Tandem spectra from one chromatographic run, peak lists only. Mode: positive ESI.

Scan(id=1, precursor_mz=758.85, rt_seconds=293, msms=[(298.45, 100), (502.72, 91), (428.73, 51), (358.57, 28), (299.47, 24), (503.75, 14), (266.76, 12), (282.47, 10), (429.72, 10), (740.50, 8)])

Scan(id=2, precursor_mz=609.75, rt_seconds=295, msms=[(354.73, 100), (284.61, 19), (298.44, 16), (386.31, 14), (238.47, 7), (372.62, 6), (609.76, 6), (370.86, 6), (268.82, 5), (576.70, 4)])

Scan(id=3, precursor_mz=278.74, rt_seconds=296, msms=[(204.47, 100), (260.53, 51), (166.58, 43), (148.79, 42), (242.54, 25), (259.56, 19), (278.97, 19), (165.74, 16), (214.37, 7), (222.95, 7)])

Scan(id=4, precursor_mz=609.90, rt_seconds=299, msms=[(354.77, 100), (298.44, 15), (284.66, 11), (386.30, 9), (370.56, 8), (609.94, 8), (372.36, 8), (576.52, 4), (238.46, 4), (592.49, 3)])

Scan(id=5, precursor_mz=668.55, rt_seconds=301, msms=[(503.95, 100), (517.71, 82), (369.02, 62), (622.09, 51), (555.50, 50), (607.58, 26), (654.62, 24), (505.60, 18), (440.07, 15)])

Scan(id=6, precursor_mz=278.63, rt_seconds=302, msms=[(204.59, 100), (278.81, 79), (260.50, 73), (148.78, 53), (166.72, 50), (203.89, 35), (242.59, 21), (201.07, 18), (236.25, 17), (245.73, 16)])

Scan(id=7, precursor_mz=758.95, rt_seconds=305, msms=[(298.47, 100), (502.71, 68), (428.76, 31), (358.41, 23), (299.54, 21), (503.74, 20), (429.84, 11), (359.49, 8), (266.82, 6), (740.46, 6)])

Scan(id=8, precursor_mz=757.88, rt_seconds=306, msms=[(298.54, 100), (502.67, 69), (428.70, 47), (358.49, 26), (297.87, 24), (414.86, 13), (282.37, 9), (354.73, 9), (357.83, 8), (266.71, 5)])

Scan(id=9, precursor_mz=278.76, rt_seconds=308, msms=[(204.55, 100), (166.64, 62), (278.81, 40), (148.83, 38), (260.55, 31), (203.87, 17), (202.26, 9), (242.60, 7), (164.52, 6), (214.31, 4)])

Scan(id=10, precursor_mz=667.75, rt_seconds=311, msms=[(565.23, 100), (650.30, 89), (550.04, 57), (509.81, 34), (512.06, 21)])

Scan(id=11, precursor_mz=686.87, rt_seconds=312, msms=[(430.81, 100), (429.81, 34), (428.78, 33), (358.58, 12), (431.82, 9), (360.49, 9), (356.74, 9), (354.86, 8), (685.07, 6), (668.63, 5)])

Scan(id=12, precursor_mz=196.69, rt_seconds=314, msms=[(196.91, 100), (163.62, 58), (178.71, 57), (181.42, 49), (136.76, 6), (180.68, 6), (160.91, 6), (177.40, 5), (112.82, 4), (179.65, 3)])

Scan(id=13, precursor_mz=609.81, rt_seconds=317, msms=[(354.76, 100), (298.54, 12), (284.67, 11), (386.28, 9), (370.61, 7), (609.77, 7), (238.58, 7), (371.91, 4), (576.68, 3), (415.03, 3)])

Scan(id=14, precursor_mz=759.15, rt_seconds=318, msms=[(298.49, 100), (502.73, 94), (503.73, 47), (428.74, 43), (299.54, 41), (429.76, 34), (358.47, 29), (359.47, 12), (312.61, 12), (280.83, 11)])

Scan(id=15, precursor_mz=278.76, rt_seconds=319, msms=[(204.56, 100), (278.83, 56), (166.64, 50), (148.82, 37), (203.84, 15), (166.03, 14), (206.01, 13), (222.86, 11), (249.21, 10), (146.75, 9)])

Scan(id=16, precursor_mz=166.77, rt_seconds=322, msms=[(166.81, 100), (148.75, 26), (119.88, 17), (120.84, 12), (149.73, 10), (138.87, 4), (84.51, 3), (108.56, 3), (125.12, 2), (83.89, 2)])

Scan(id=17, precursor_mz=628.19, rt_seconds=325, msms=[(628.03, 100), (236.64, 55), (486.70, 26), (567.55, 26), (597.86, 25), (495.02, 20), (350.80, 15), (583.74, 13), (492.80, 13), (595.91, 12)])

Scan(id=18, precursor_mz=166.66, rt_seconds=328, msms=[(166.78, 100), (148.74, 76), (119.93, 24), (138.70, 17), (149.48, 14), (83.88, 14), (147.88, 13), (106.74, 10), (120.77, 8), (70.61, 6)])

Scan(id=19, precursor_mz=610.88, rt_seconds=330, msms=[(354.78, 100), (355.74, 51), (298.54, 17), (386.30, 16), (284.30, 14), (610.80, 13), (371.94, 13), (373.20, 9), (370.70, 8), (609.14, 7)])

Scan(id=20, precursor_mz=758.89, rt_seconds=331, msms=[(298.46, 100), (502.73, 69), (428.72, 43), (503.73, 22), (358.76, 14), (299.60, 10), (429.68, 9), (740.45, 7), (280.94, 7), (354.74, 6)])

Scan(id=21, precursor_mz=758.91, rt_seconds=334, msms=[(502.70, 100), (298.55, 85), (428.69, 37), (299.44, 25), (503.72, 25), (358.53, 19), (297.90, 18), (429.74, 12), (282.52, 9), (740.56, 9)])

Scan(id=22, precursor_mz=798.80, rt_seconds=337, msms=[(790.59, 100), (589.87, 84), (686.50, 76), (590.82, 58), (737.96, 44), (780.14, 43), (766.72, 19), (700.03, 18), (236.83, 17), (694.46, 17)])

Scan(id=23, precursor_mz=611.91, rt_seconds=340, msms=[(356.72, 100), (354.73, 41), (355.78, 30), (298.60, 15), (578.81, 15), (611.80, 13), (300.43, 12), (386.37, 11), (387.41, 10), (388.38, 10)])

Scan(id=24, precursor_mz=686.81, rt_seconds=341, msms=[(430.78, 100), (428.80, 43), (429.76, 35), (431.81, 15), (360.41, 15), (358.37, 14), (356.77, 11), (685.13, 9), (668.60, 7), (359.51, 6)])

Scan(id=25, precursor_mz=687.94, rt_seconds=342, msms=[(431.78, 100), (430.79, 88), (432.76, 58), (429.77, 42), (359.24, 34), (360.47, 30), (687.85, 21), (428.74, 19), (669.63, 16), (356.66, 16)])

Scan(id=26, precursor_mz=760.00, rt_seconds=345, msms=[(298.52, 100), (503.71, 52), (299.56, 39), (504.68, 37), (502.76, 28), (429.83, 24), (300.52, 21), (428.87, 21), (430.81, 16), (358.42, 14)])

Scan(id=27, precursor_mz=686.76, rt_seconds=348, msms=[(430.78, 100), (428.76, 39), (429.80, 39), (358.41, 15), (360.44, 12), (668.45, 8), (354.78, 7), (356.73, 6), (359.31, 6), (372.83, 5)])

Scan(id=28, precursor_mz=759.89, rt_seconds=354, msms=[(298.47, 100), (503.68, 58), (299.52, 44), (429.79, 43), (502.68, 33), (504.71, 21), (428.80, 18), (358.39, 17), (359.52, 17), (300.49, 17)])

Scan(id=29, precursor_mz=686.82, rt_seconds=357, msms=[(430.78, 100), (428.83, 48), (429.86, 42), (431.78, 21), (356.78, 12), (358.46, 12), (354.77, 11), (359.56, 10), (360.54, 8), (668.59, 6)])

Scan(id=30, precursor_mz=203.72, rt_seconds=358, msms=[(186.55, 100), (168.63, 21), (185.60, 13), (203.97, 9), (184.62, 2)])

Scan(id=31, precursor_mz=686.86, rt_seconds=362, msms=[(430.78, 100), (428.81, 44), (429.78, 31), (431.84, 17), (360.47, 12), (358.31, 12), (359.47, 10), (355.02, 8), (668.48, 8), (355.89, 7)])

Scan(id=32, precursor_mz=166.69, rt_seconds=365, msms=[(166.85, 100), (148.70, 38), (138.67, 12), (108.90, 6), (147.34, 6), (110.92, 5), (120.79, 4), (124.73, 3), (106.79, 2), (134.70, 2)])

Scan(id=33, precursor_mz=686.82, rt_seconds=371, msms=[(430.78, 100), (428.79, 45), (429.77, 40), (358.71, 14), (360.56, 12), (359.69, 11), (685.04, 8), (356.91, 7), (354.78, 7), (431.82, 7)])

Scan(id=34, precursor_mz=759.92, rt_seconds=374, msms=[(298.47, 100), (503.76, 81), (502.73, 39), (429.79, 33), (299.57, 31), (428.70, 30), (504.75, 24), (358.45, 20), (300.57, 14), (266.70, 10)])

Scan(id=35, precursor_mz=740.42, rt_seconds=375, msms=[(598.86, 100), (627.32, 45), (724.34, 39), (712.64, 30), (575.58, 29), (527.82, 22), (594.12, 16), (685.37, 10), (643.88, 6)])

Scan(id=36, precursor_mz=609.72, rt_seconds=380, msms=[(354.75, 100), (284.70, 16), (298.35, 13), (372.62, 8), (370.54, 7), (238.46, 6), (371.92, 6), (386.32, 5), (592.75, 3), (414.83, 3)])

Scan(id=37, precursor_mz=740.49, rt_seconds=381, msms=[(725.55, 100), (593.24, 84), (229.86, 76), (626.78, 45), (665.62, 40), (722.19, 33), (724.43, 9)])

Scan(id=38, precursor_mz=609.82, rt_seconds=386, msms=[(354.74, 100), (284.62, 17), (298.48, 13), (386.39, 10), (370.67, 9), (372.37, 7), (576.74, 7), (238.51, 7), (609.83, 6), (268.66, 4)])

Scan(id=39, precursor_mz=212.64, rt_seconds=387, msms=[(194.74, 100), (212.86, 40), (152.74, 10), (149.05, 6), (154.45, 6), (179.93, 5), (193.89, 5), (85.84, 5), (176.71, 5), (126.77, 4)])

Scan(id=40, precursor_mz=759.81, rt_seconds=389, msms=[(298.58, 100), (503.74, 93), (299.50, 61), (502.72, 52), (429.81, 50), (428.80, 42), (358.38, 24), (300.52, 23), (297.93, 22), (504.63, 22)])

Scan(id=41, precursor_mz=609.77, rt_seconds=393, msms=[(354.77, 100), (298.56, 13), (284.60, 13), (386.48, 12), (372.27, 10), (370.71, 8), (238.15, 6), (609.60, 4), (576.61, 4), (592.46, 2)])

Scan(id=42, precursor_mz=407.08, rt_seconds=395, msms=[(388.70, 100), (389.86, 60), (392.14, 51), (361.31, 48), (166.71, 38), (326.46, 36), (379.70, 36), (306.28, 35), (316.68, 33), (195.74, 33)])

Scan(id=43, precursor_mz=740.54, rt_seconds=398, msms=[(627.72, 100), (643.03, 85), (610.47, 71), (740.62, 67), (725.82, 46), (505.29, 33), (738.74, 13), (528.08, 7)])

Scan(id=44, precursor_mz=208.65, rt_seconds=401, msms=[(208.78, 100), (190.70, 41), (180.81, 27), (193.47, 6), (162.74, 5), (148.98, 4), (165.55, 4), (175.64, 3), (173.02, 3), (189.20, 2)])

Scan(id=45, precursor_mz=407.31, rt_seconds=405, msms=[(407.03, 100), (380.14, 41), (148.91, 37), (389.70, 34), (389.02, 32), (378.36, 25), (294.70, 19), (258.75, 19), (334.18, 18), (392.57, 17)])

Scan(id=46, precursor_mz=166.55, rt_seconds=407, msms=[(166.86, 100), (148.67, 58), (119.83, 20), (138.81, 12), (149.78, 7), (120.77, 7), (152.41, 6), (106.83, 5), (110.59, 3), (73.88, 3)])

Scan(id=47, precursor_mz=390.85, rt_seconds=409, msms=[(148.87, 100), (278.65, 91), (166.64, 55), (260.38, 19), (259.49, 4), (112.50, 3), (277.71, 3)])

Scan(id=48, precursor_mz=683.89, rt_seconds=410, msms=[(428.72, 100), (358.38, 40), (683.82, 14), (354.70, 12), (459.94, 6), (384.29, 5), (298.41, 4), (341.73, 4), (418.84, 3), (444.84, 3)])

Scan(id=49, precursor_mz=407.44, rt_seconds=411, msms=[(398.14, 100), (407.83, 71), (388.59, 50), (319.66, 43), (164.79, 43), (348.95, 39), (294.38, 39), (276.30, 36), (382.66, 36), (238.93, 32)])

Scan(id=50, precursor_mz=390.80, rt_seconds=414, msms=[(148.87, 100), (278.67, 77), (166.64, 55), (260.38, 22), (112.54, 3), (259.57, 3), (162.83, 2), (180.49, 2), (258.90, 2)])

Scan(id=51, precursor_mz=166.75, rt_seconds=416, msms=[(166.79, 100), (148.68, 34), (120.81, 10), (138.77, 8), (124.79, 5), (149.71, 5), (119.95, 3), (97.89, 3), (158.95, 3), (83.78, 2)])

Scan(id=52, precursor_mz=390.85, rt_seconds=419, msms=[(148.85, 100), (278.67, 78), (166.61, 49), (259.92, 12), (260.59, 11), (112.82, 4)])

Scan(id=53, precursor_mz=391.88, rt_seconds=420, msms=[(278.66, 100), (148.88, 72), (260.35, 67), (166.62, 34), (112.52, 6), (259.45, 5), (277.72, 4), (258.72, 4), (279.70, 2), (180.56, 2)])

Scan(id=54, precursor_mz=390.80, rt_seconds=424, msms=[(148.88, 100), (278.64, 79), (166.63, 54), (260.41, 23), (112.51, 5), (259.18, 3), (180.67, 3), (277.87, 2)])

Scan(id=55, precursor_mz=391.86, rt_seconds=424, msms=[(278.65, 100), (148.87, 71), (260.43, 46), (166.67, 28), (259.69, 7), (112.53, 6), (258.85, 4), (258.10, 3)])

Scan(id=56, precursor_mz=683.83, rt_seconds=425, msms=[(428.73, 100), (358.35, 40), (354.75, 10), (683.65, 5), (268.87, 3), (298.36, 3), (238.51, 2)])

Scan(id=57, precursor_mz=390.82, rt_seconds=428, msms=[(148.85, 100), (278.60, 79), (166.62, 49), (260.37, 21), (259.56, 4), (112.42, 3)])

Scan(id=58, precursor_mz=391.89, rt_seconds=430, msms=[(278.68, 100), (148.87, 95), (260.41, 69), (166.68, 42), (277.99, 9), (112.50, 8), (259.36, 7), (149.84, 3), (165.92, 3), (258.38, 2)])

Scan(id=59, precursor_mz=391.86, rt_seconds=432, msms=[(278.59, 100), (148.87, 74), (260.46, 46), (166.62, 26), (259.49, 8), (112.41, 4), (257.98, 3)])

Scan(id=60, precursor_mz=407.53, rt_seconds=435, msms=[(278.67, 100), (388.90, 83), (389.73, 51), (362.33, 50), (362.94, 39), (261.01, 38), (256.64, 38), (307.75, 37), (392.69, 35), (175.58, 34)])

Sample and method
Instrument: LCQ Advantage
Study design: Pseudomonas aeruginosa PA14 was grown with or without the bile acid taurolithocholic acid (TLCA) to see how it alters specialized metabolism. Extracts were separated into fractions A-G and analysed by tandem MS, with media-only and media plus TLCA controls.
Treatment: taurolithocholic acid (TLCA)
Run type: medium control
Dataset: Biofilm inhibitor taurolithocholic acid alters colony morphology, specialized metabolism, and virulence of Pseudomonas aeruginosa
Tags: Bile acids, biofilms, taurolithocholic acid
Accession: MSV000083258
